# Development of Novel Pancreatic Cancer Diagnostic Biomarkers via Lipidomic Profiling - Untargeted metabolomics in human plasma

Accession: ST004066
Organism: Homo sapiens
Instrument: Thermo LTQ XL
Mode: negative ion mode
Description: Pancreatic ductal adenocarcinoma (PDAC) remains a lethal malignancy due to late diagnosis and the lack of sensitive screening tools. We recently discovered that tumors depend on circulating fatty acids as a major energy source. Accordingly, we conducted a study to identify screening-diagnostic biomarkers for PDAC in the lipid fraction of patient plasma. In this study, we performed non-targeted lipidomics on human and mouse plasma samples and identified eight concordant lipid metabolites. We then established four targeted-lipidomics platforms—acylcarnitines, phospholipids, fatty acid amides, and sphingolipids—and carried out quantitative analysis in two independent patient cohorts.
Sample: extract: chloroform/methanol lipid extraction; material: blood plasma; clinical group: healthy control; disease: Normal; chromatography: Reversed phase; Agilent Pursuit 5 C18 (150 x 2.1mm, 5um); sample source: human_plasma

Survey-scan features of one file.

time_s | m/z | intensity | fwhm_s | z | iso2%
320 | 353.3 | 1.1e5 | 5 | - | -
320 | 309.3 | 7.8e4 | 2 | - | -
320 | 117.0 | 7.1e4 | 15 | - | -
320 | 299.3 | 6.4e4 | 22 | - | -
321 | 285.2 | 7.2e4 | 23 | - | -
321 | 257.2 | 7.1e4 | 8 | - | -
321 | 293.2 | 6.8e4 | 8 | - | -
321 | 313.3 | 5.9e4 | 15 | - | -
321 | 271.2 | 6.4e4 | 24 | - | -
322 | 173.1 | 1.2e5 | 5 | - | -
322 | 187.1 | 9.7e4 | 5 | - | -
322 | 229.2 | 8.6e4 | 6 | - | -
322 | 201.1 | 7.4e4 | 6 | - | -
323 | 243.2 | 6.1e4 | 12 | - | -
324 | 187.1 | 6.7e4 | 12 | - | -
324 | 229.2 | 5.9e4 | 3 | - | -
326 | 405.3 | 1.0e5 | 6 | - | -
326 | 344.0 | 7.5e4 | 23 | - | -
326 | 419.3 | 7.2e4 | 6 | - | -
326 | 433.3 | 6.9e4 | 6 | - | -
326 | 447.4 | 6.1e4 | 6 | - | -
326 | 391.3 | 6.0e4 | 4 | - | -
327 | 165.0 | 6.8e4 | 14 | - | -
327 | 139.0 | 9.5e4 | 21 | - | -
328 | 62.0 | 7.3e4 | 5 | - | -
328 | 91.0 | 7.2e4 | 9 | - | -
329 | 115.1 | 5.6e4 | 15 | - | -
329 | 145.7 | 4.8e4 | 9 | - | -
330 | 885.5 | 2.6e5 | 12 | 1 | 16
330 | 861.5 | 9.9e4 | 11 | - | -
330 | 213.0 | 9.4e4 | 112 | - | -
330 | 615.5 | 4.0e4 | 2 | - | -
332 | 862.5 | 3.9e4 | 9 | - | -
341 | 271.2 | 4.2e4 | 32 | - | -
344 | 243.2 | 4.9e4 | 30 | - | -
344 | 293.2 | 4.4e4 | 35 | - | -
344 | 299.3 | 3.6e4 | 24 | - | -
345 | 257.2 | 4.4e4 | 36 | - | -
345 | 355.3 | 4.3e4 | 4 | - | -
345 | 285.2 | 4.1e4 | 32 | - | -
345 | 425.4 | 3.5e4 | 13 | - | -
347 | 381.3 | 3.3e4 | 3 | - | -
349 | 173.1 | 1.1e5 | 67 | - | -
350 | 215.2 | 4.6e4 | 32 | - | -
350 | 313.3 | 3.0e4 | 5 | - | -
351 | 159.1 | 4.5e4 | 67 | - | -
353 | 91.0 | 5.4e4 | 23 | - | -
353 | 138.0 | 2.8e4 | 6 | - | -
354 | 181.0 | 8.2e4 | 27 | - | -
354 | 187.1 | 6.8e4 | 36 | - | -
354 | 249.0 | 6.6e4 | 15 | - | -
354 | 103.0 | 6.0e4 | 13 | - | -
354 | 201.1 | 5.9e4 | 35 | - | -
354 | 145.1 | 4.8e4 | 66 | - | -
354 | 130.0 | 4.4e4 | 11 | - | -
354 | 229.2 | 5.8e4 | 36 | - | -
356 | 729.6 | 4.4e4 | 6 | - | -
357 | 699.6 | 3.5e4 | 3 | - | -
357 | 131.1 | 2.9e4 | 9 | - | -
357 | 113.0 | 5.3e5 | 25 | - | -
362 | 719.5 | 1.6e5 | 6 | 1 | -
363 | 653.6 | 7.9e4 | 6 | 1 | -
363 | 643.6 | 4.3e4 | 5 | - | -
368 | 745.5 | 2.5e5 | 8 | 1 | 11
369 | 735.5 | 1.9e4 | 4 | - | -
370 | 239.1 | 2.0e4 | 6 | - | -
374 | 181.0 | 6.1e4 | 19 | - | -
374 | 103.0 | 2.8e4 | 15 | - | -
375 | 130.0 | 2.0e4 | 4 | - | -
376 | 187.1 | 5.4e4 | 9 | - | -
376 | 271.2 | 2.6e4 | 23 | - | -
376 | 249.0 | 4.3e4 | 18 | - | -
376 | 285.2 | 2.4e4 | 9 | - | -
380 | 580.5 | 3.0e4 | 5 | - | -
381 | 733.5 | 9.5e4 | 7 | 1 | -
386 | 187.1 | 5.0e4 | 18 | - | -
386 | 131.1 | 3.0e4 | 37 | - | -
386 | 157.0 | 2.6e4 | 23 | - | -
387 | 744.6 | 3.5e4 | 4 | - | -
389 | 800.5 | 4.4e4 | 13 | - | -
389 | 138.0 | 3.1e4 | 38 | - | -
391 | 850.6 | 2.2e4 | 6 | - | -
391 | 219.0 | 1.9e4 | 7 | - | -
392 | 155.0 | 4.2e4 | 40 | - | -
393 | 824.5 | 5.3e4 | 8 | 1 | -
393 | 239.1 | 2.0e4 | 14 | - | -
397 | 826.6 | 4.7e4 | 6 | 1 | -
401 | 747.6 | 3.1e5 | 9 | 1 | -
401 | 737.5 | 1.4e4 | 8 | - | -
410 | 850.6 | 8.1e4 | 9 | 1 | -
411 | 215.2 | 1.1e4 | 9 | - | -
412 | 773.6 | 2.9e4 | 6 | - | -
416 | 582.5 | 2.6e4 | 8 | - | -
417 | 826.6 | 9.9e4 | 8 | 1 | 14
429 | 802.6 | 1.4e5 | 14 | 1 | 13
433 | 250.1 | 9.0e4 | 33 | 1 | -
433 | 746.5 | 2.0e4 | 8 | - | -
434 | 103.0 | 4.6e4 | 12 | - | -
434 | 129.0 | 3.1e4 | 31 | - | -
434 | 111.0 | 1.5e4 | 20 | - | -
